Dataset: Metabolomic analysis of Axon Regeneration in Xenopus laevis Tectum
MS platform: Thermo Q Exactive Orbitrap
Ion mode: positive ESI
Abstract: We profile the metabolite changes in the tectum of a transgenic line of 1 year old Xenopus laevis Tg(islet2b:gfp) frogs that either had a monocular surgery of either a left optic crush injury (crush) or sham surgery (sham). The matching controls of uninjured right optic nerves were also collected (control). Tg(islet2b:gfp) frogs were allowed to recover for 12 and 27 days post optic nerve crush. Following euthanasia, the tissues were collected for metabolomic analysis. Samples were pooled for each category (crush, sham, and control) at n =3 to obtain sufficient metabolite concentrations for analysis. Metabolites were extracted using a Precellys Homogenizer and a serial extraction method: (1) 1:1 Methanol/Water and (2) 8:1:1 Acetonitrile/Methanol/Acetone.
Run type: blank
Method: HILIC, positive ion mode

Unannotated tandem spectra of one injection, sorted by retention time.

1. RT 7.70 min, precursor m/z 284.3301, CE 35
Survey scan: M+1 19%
mz[284.3301]=999
mz[60.0814]=41

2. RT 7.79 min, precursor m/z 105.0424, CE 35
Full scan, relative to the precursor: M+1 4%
mz[92.3930]=518
mz[91.8623]=703
mz[89.7677]=469
mz[87.7203]=599
mz[87.7171]=999
mz[87.7146]=673
mz[87.7124]=505
mz[75.6313]=530
mz[66.0914]=465
mz[61.1994]=546
mz[59.3516]=466
mz[50.8778]=444

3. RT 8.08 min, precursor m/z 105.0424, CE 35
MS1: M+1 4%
mz[89.2072]=516
mz[87.7144]=999
mz[87.7113]=770
mz[72.2388]=562
mz[64.3927]=457
mz[63.3024]=464
mz[62.0906]=513
mz[54.4298]=464
mz[52.9359]=525

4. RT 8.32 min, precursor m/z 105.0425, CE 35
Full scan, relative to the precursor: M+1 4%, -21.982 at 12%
mz[98.7062]=322
mz[97.8333]=385
mz[87.7144]=999
mz[81.1541]=348
mz[75.2639]=344
mz[70.5579]=301
mz[62.1191]=363
mz[62.0673]=313
mz[62.0341]=290
mz[61.5978]=300
mz[52.2095]=344

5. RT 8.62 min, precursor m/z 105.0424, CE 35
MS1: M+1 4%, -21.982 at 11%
mz[87.7167]=811
mz[87.7139]=999
mz[80.3294]=481
mz[70.5865]=526
mz[65.0402]=602
mz[62.0444]=493
mz[61.4409]=489
mz[55.0283]=491
mz[53.1618]=438
mz[51.7306]=493
mz[51.3950]=486

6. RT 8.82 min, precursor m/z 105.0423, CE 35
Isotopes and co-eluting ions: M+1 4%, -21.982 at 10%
mz[87.8812]=807
mz[62.0566]=808
mz[55.0805]=999
mz[54.9682]=781

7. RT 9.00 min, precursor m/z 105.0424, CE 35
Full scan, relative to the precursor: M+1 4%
mz[93.9954]=580
mz[88.6280]=459
mz[87.7167]=999
mz[80.6921]=416
mz[66.5723]=447
mz[63.4701]=363
mz[61.9238]=354
mz[61.8050]=337
mz[58.9274]=381
mz[54.8818]=393
mz[52.8470]=349
mz[51.3267]=381

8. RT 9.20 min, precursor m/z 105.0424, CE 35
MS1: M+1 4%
mz[94.0799]=861
mz[93.9584]=999
mz[61.9358]=747
mz[59.8913]=887

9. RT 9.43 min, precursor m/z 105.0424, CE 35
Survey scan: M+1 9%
mz[89.0832]=999
mz[59.0168]=874
mz[56.0783]=821
mz[55.0432]=900

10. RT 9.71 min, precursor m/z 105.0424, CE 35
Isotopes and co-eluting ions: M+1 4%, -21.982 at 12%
mz[103.1027]=408
mz[87.7122]=531
mz[87.7094]=999
mz[70.7499]=375

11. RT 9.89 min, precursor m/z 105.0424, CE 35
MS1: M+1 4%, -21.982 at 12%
mz[101.3166]=323
mz[91.8630]=369
mz[87.7189]=999
mz[80.8010]=351
mz[70.7122]=317
mz[67.6031]=368
mz[57.5110]=369
mz[55.8652]=369
mz[54.9290]=338
mz[50.4423]=279

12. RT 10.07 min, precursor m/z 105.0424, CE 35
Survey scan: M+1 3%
mz[93.9350]=421
mz[87.7131]=567
mz[87.7108]=999
mz[86.4605]=481
mz[86.0083]=416
mz[68.2082]=398
mz[56.3103]=393
mz[53.8195]=371

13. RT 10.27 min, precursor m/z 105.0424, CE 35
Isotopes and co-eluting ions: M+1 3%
mz[88.9283]=282
mz[81.0615]=307
mz[69.9347]=295
mz[67.9120]=233
mz[64.0163]=999
mz[61.0847]=343
mz[60.0815]=261
mz[55.9877]=304
mz[54.9698]=277

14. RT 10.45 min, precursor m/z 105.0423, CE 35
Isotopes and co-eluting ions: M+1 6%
mz[87.7167]=746
mz[87.7144]=999
mz[83.8385]=718
mz[79.7112]=570
mz[74.6958]=879
mz[72.1424]=702
mz[70.5978]=601
mz[63.8033]=580
mz[63.0739]=593
mz[61.9466]=551
mz[58.4841]=600
mz[51.1248]=608

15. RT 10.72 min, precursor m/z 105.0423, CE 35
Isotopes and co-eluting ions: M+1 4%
mz[64.0163]=999
mz[61.9431]=267
mz[61.0848]=427
mz[60.0814]=403
mz[53.0247]=296

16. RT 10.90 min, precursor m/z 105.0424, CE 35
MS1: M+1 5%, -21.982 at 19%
mz[93.9178]=942
mz[73.0925]=999
mz[69.9006]=903
mz[62.0293]=882

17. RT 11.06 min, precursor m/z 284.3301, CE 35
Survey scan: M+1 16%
mz[248.2759]=560
mz[248.1610]=666
mz[237.7546]=649
mz[186.9995]=626
mz[132.9530]=649
mz[127.1289]=557
mz[110.0367]=634
mz[94.0652]=626
mz[93.8730]=534
mz[91.8631]=999

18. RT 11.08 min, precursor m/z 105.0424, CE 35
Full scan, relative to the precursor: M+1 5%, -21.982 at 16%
mz[67.9816]=862
mz[64.9130]=999
mz[62.0371]=952
mz[55.9240]=982

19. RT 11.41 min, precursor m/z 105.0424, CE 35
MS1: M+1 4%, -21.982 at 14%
mz[93.9274]=586
mz[90.6408]=513
mz[87.7226]=999
mz[70.5454]=497
mz[70.3022]=420
mz[63.0452]=402
mz[62.2511]=410
mz[54.6455]=419
mz[51.0833]=369

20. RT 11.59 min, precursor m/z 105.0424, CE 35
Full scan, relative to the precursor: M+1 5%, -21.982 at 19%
mz[94.1180]=703
mz[81.0363]=844
mz[71.0597]=700
mz[64.9281]=999
mz[54.9420]=788

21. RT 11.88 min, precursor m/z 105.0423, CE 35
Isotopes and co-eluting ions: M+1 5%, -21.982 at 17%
mz[87.7248]=861
mz[87.7224]=999
mz[70.5807]=632
mz[65.1792]=616
mz[61.9217]=601
mz[61.7775]=641
mz[60.2984]=533
mz[54.9475]=541

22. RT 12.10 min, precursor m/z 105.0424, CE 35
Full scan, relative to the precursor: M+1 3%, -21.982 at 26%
mz[91.8630]=999
mz[63.9433]=780
mz[62.0348]=807

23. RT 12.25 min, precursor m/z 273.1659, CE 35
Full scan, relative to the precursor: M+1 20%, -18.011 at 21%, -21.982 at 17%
mz[273.1660]=999
mz[203.9492]=115
mz[154.9733]=106
mz[96.1183]=99

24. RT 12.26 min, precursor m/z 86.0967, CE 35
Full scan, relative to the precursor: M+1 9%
mz[86.0967]=999
mz[79.5452]=498
mz[77.3339]=548
mz[71.0735]=850
mz[64.3367]=459
mz[54.8183]=525
mz[51.4707]=443
mz[51.3523]=494

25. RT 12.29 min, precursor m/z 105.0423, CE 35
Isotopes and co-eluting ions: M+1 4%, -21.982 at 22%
mz[97.2366]=426
mz[87.7222]=806
mz[87.7198]=999
mz[76.2744]=421
mz[75.4777]=392
mz[62.1504]=414
mz[61.7761]=416
mz[53.1798]=457
mz[51.5352]=416

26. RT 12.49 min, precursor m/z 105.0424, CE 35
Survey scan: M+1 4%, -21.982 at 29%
mz[87.7150]=999
mz[87.7126]=983
mz[76.4890]=417
mz[74.6756]=380
mz[73.2998]=414
mz[66.8745]=421
mz[62.8241]=452
mz[58.3920]=453
mz[57.5296]=434
mz[54.8452]=467
mz[54.1816]=393
mz[50.3741]=382

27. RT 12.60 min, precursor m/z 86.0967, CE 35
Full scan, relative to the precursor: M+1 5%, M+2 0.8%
mz[86.0968]=999
mz[71.0735]=678
mz[61.9791]=67
mz[55.0587]=74

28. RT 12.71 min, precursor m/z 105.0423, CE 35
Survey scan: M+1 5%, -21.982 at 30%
mz[92.3864]=384
mz[89.7879]=399
mz[87.7117]=999
mz[73.0084]=331
mz[72.5964]=359
mz[71.6784]=321
mz[68.3264]=343
mz[62.4782]=380
mz[62.1378]=352
mz[62.0371]=366
mz[52.6900]=333

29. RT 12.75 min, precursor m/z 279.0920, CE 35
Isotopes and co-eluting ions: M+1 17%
mz[279.0929]=999
mz[268.2827]=18
mz[220.2459]=18
mz[219.0561]=128
mz[195.8654]=19
mz[159.0703]=16
mz[130.9915]=19
mz[117.1412]=19
mz[95.9431]=17
mz[95.9077]=19
mz[91.8630]=52
mz[79.9195]=15

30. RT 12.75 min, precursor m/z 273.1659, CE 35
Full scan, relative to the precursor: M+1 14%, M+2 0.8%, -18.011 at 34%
mz[273.1661]=999
mz[247.8632]=552
mz[166.8319]=576
mz[158.8038]=662
mz[131.9682]=521
mz[119.1237]=522
mz[111.0620]=579
mz[109.9012]=500
mz[94.0586]=500
mz[61.9046]=543
mz[54.9565]=483

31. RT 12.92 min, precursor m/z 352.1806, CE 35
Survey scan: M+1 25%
mz[279.0923]=993
mz[206.7624]=56
mz[123.9306]=47
mz[108.0533]=50
mz[94.0001]=49
mz[91.8626]=139
mz[81.9424]=48
mz[81.0721]=62
mz[80.9121]=49
mz[74.0969]=999

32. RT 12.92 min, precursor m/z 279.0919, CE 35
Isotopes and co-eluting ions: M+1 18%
mz[279.0925]=999
mz[254.8584]=332
mz[210.9205]=408
mz[184.8043]=429
mz[93.8819]=392
mz[54.9435]=420

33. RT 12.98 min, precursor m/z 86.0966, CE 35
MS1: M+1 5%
mz[86.0967]=999
mz[71.0735]=511
mz[62.0627]=63
mz[62.0537]=73

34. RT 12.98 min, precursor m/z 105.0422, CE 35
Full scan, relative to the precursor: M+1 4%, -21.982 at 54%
mz[94.0007]=975
mz[80.8989]=999
mz[68.0772]=926
mz[67.0159]=883
mz[61.9023]=884

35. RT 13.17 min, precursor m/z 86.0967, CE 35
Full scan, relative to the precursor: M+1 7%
mz[86.0968]=999
mz[78.9379]=45
mz[71.0735]=588
mz[67.0589]=43
mz[56.0500]=65

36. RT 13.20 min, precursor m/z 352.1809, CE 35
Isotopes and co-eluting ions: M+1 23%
mz[305.8998]=197
mz[279.0924]=687
mz[247.8775]=199
mz[93.9293]=228
mz[91.8634]=406
mz[81.0955]=179
mz[74.0969]=999
mz[62.0408]=167
mz[59.0463]=201

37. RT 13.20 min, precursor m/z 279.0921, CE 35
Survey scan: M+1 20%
mz[279.0931]=999
mz[248.0334]=32
mz[247.8836]=30
mz[219.0561]=195
mz[201.0458]=38
mz[158.8623]=31
mz[131.1669]=40
mz[123.0246]=31
mz[62.0632]=30
mz[62.0056]=32
mz[54.9284]=30

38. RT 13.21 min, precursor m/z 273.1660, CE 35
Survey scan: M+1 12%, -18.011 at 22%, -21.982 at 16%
mz[273.1665]=999
mz[203.1456]=297
mz[158.8292]=306
mz[120.1174]=308
mz[88.9728]=301
mz[81.0426]=335
mz[80.9102]=351
mz[65.0296]=311
mz[62.9155]=295
mz[54.0553]=254
mz[54.0424]=307

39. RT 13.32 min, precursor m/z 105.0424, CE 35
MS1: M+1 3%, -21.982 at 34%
mz[81.0290]=490
mz[67.0040]=465
mz[61.0847]=531
mz[60.0813]=999

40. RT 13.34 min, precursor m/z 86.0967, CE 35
mz[86.0968]=999
mz[71.0735]=667
mz[62.0448]=25
mz[56.0501]=46

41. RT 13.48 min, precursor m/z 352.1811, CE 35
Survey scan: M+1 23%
mz[279.0925]=524
mz[219.0565]=210
mz[201.0456]=58
mz[91.8629]=24
mz[74.0970]=999

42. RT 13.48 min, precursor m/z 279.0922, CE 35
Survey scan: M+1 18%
mz[279.0932]=999
mz[257.7981]=55
mz[247.8098]=57
mz[219.0566]=113
mz[93.9191]=47
mz[81.0268]=57
mz[62.0224]=43
mz[54.9617]=48
mz[54.9496]=45
mz[53.9568]=41
mz[50.9933]=39

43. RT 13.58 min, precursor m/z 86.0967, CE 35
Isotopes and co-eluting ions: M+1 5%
mz[86.0968]=999
mz[71.0734]=547
mz[62.0338]=89
mz[54.9408]=90

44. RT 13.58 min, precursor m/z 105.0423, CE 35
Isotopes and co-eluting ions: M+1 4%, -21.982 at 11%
mz[93.9015]=910
mz[81.0456]=999
mz[69.0082]=816
mz[50.0471]=786

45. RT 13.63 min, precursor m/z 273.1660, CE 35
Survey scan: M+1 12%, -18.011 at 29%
mz[273.1665]=999
mz[193.0837]=137
mz[158.9537]=193
mz[158.8978]=211
mz[158.8185]=174
mz[94.0370]=162
mz[80.8692]=138
mz[71.9865]=134
mz[71.0045]=142

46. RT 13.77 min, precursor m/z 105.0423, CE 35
mz[102.9702]=730
mz[94.0191]=999
mz[80.9130]=844
mz[62.0421]=736
mz[60.9893]=606
mz[54.9605]=675
mz[54.0766]=719

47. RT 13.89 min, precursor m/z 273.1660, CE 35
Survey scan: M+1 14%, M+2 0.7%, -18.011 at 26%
mz[273.1662]=999
mz[201.8688]=79
mz[159.8026]=68
mz[158.9612]=84
mz[158.9338]=84
mz[131.0385]=106
mz[113.0861]=86
mz[110.0534]=92
mz[94.0446]=86
mz[62.0282]=75
mz[61.8983]=71
mz[54.9636]=77

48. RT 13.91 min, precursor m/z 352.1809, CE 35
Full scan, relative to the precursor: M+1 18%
mz[324.2104]=329
mz[323.3708]=317
mz[288.1831]=337
mz[279.0921]=770
mz[221.8896]=298
mz[191.0954]=272
mz[179.0033]=282
mz[159.0752]=272
mz[158.9567]=346
mz[135.0590]=308
mz[128.1590]=279
mz[81.0531]=322
mz[80.9886]=279
mz[75.0012]=326
mz[74.0969]=999
mz[63.8946]=287
mz[54.9679]=286
mz[54.9656]=322

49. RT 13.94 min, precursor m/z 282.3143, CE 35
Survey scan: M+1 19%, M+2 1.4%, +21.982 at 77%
mz[282.3150]=999
mz[248.2835]=169
mz[222.9005]=159
mz[98.1080]=141
mz[91.8607]=175
mz[60.0814]=114
mz[59.9868]=121

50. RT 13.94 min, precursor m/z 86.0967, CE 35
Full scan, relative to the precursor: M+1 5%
mz[86.0967]=999
mz[75.9372]=23
mz[71.0734]=544
mz[68.0870]=22
mz[56.0501]=52

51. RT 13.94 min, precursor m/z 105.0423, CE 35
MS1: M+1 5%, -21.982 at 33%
mz[80.9930]=999
mz[80.1113]=736
mz[72.9983]=735
mz[62.0103]=794
mz[61.0847]=909
mz[57.0239]=777

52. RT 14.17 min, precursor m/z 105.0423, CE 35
mz[100.0535]=321
mz[82.1135]=298
mz[72.9815]=240
mz[64.0163]=337
mz[61.0846]=999
mz[60.0813]=790

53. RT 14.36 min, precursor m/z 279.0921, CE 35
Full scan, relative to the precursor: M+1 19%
mz[279.0927]=999
mz[248.2744]=31
mz[230.7339]=31
mz[219.0562]=173
mz[129.0617]=30
mz[93.9361]=35
mz[63.0525]=25
mz[61.9973]=25
mz[54.9195]=27

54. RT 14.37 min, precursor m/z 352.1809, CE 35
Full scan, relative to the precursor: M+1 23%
mz[334.2394]=97
mz[290.2631]=85
mz[279.0920]=671
mz[245.7663]=97
mz[158.9456]=98
mz[158.8847]=91
mz[158.8243]=70
mz[131.1117]=84
mz[91.0439]=81
mz[85.0612]=99
mz[74.0969]=999
mz[62.0722]=74
mz[62.0367]=76

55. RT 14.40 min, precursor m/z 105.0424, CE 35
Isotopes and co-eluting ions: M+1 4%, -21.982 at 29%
mz[81.0246]=897
mz[61.0846]=999
mz[51.9209]=865

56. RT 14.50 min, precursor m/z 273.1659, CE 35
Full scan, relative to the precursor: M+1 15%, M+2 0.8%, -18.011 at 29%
mz[273.1662]=999
mz[196.2074]=39
mz[195.9190]=38
mz[185.7902]=37
mz[143.8726]=38
mz[140.8421]=39
mz[110.1008]=34
mz[97.9081]=37
mz[93.9472]=36
mz[64.9725]=30
mz[60.0814]=62

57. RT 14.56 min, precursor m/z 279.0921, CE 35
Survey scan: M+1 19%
mz[243.9230]=528
mz[241.8079]=581
mz[219.0562]=999
mz[202.1158]=549
mz[158.9053]=771
mz[122.9899]=556

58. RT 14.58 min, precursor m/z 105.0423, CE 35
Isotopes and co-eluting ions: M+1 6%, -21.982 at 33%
mz[94.0011]=770
mz[61.0848]=999
mz[60.0815]=991

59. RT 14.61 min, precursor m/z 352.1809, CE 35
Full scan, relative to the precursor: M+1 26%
mz[338.0364]=90
mz[323.7632]=83
mz[279.0927]=896
mz[196.1358]=81
mz[192.2099]=76
mz[124.9748]=85
mz[117.9830]=80
mz[105.9654]=72
mz[94.0069]=75
mz[93.9945]=89
mz[91.8633]=225
mz[78.0812]=85
mz[76.9905]=75
mz[74.0969]=999
mz[62.0223]=78

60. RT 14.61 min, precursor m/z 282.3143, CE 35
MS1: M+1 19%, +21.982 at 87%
mz[282.3144]=999
mz[277.9093]=289
mz[248.1327]=328
mz[216.9823]=308
mz[171.9320]=286
mz[97.9594]=284
mz[81.0131]=302
mz[71.0907]=258
mz[62.0237]=224
mz[52.0728]=217

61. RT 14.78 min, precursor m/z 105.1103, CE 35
mz[105.1105]=999
mz[91.8627]=27
mz[61.0848]=85
mz[51.9421]=26

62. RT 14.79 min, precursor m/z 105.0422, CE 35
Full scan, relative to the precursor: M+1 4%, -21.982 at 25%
mz[91.8627]=263
mz[61.0847]=999
mz[60.0812]=268

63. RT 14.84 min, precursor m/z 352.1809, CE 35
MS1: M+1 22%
mz[279.0923]=914
mz[91.8622]=48
mz[74.0969]=999

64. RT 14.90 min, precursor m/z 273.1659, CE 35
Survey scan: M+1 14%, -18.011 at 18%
mz[273.1664]=999
mz[267.7044]=99
mz[251.1466]=92
mz[195.9043]=101
mz[91.8637]=180
mz[91.8611]=153
mz[62.0447]=81

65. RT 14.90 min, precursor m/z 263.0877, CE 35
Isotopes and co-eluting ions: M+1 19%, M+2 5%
mz[263.0881]=999
mz[248.9936]=65
mz[248.2890]=71
mz[248.1878]=81
mz[247.0436]=64
mz[214.0952]=74
mz[197.7772]=72
mz[186.0491]=160
mz[175.8318]=72
mz[154.0774]=133
mz[96.0593]=66
mz[91.8622]=67
mz[71.9124]=64
mz[65.9959]=57
mz[62.9388]=61
mz[58.0467]=66
mz[55.0370]=62
mz[54.9613]=62
